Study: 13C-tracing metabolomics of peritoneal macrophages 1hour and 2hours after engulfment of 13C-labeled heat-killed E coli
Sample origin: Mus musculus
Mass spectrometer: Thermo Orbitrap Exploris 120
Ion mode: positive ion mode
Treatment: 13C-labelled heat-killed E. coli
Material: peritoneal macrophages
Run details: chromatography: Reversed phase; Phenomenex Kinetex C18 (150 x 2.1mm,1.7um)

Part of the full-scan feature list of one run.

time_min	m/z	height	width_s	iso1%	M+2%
1.69	85.693	1.1e5	1	-	-
1.69	562.545	1.0e5	1	-	-
1.69	580.304	1.0e5	1	-	-
1.69	562.420	1.0e5	1	-	-
1.69	782.909	1.0e5	1	-	-
1.69	663.348	9.7e4	1	-	-
1.69	950.090	8.7e4	1	-	-
1.69	587.306	8.7e4	1	-	-
1.69	709.790	8.6e4	1	-	-
1.69	642.909	8.6e4	1	-	-
1.69	950.492	8.5e4	1	-	-
1.69	644.337	8.1e4	1	-	-
1.69	709.935	7.3e4	1	-	-
1.69	710.078	7.0e4	1	-	-
1.69	334.729	6.6e4	1	-	-
1.69	763.568	6.5e4	1	-	-
1.69	336.568	5.8e4	1	-	-
1.69	927.482	5.0e4	1	-	-
1.69	950.893	4.9e4	1	-	-
1.69	566.050	6.8e5	1	-	-
1.69	252.678	2.7e5	1	-	-
1.69	753.897	1.8e5	1	64	-
1.69	647.200	1.8e5	1	-	-
1.69	252.928	1.6e5	1	-	-
1.69	904.875	1.4e5	1	-	-
1.69	267.985	1.3e5	1	-	-
1.69	267.784	1.2e5	1	-	-
1.69	596.187	1.1e5	1	-	-
1.69	905.277	8.3e4	1	-	-
1.69	728.210	7.2e4	1	-	-
1.69	706.868	7.0e4	2	-	-
1.69	624.180	6.9e4	1	-	-
1.69	728.377	6.1e4	1	-	-
1.69	323.472	5.4e4	1	-	-
1.70	759.174	2.5e5	1	-	-
1.70	759.374	1.8e5	1	-	-
1.70	948.465	1.3e5	1	-	-
1.70	288.688	1.2e5	1	-	-
1.70	758.574	1.1e5	1	-	-
1.70	259.180	9.8e4	1	-	-
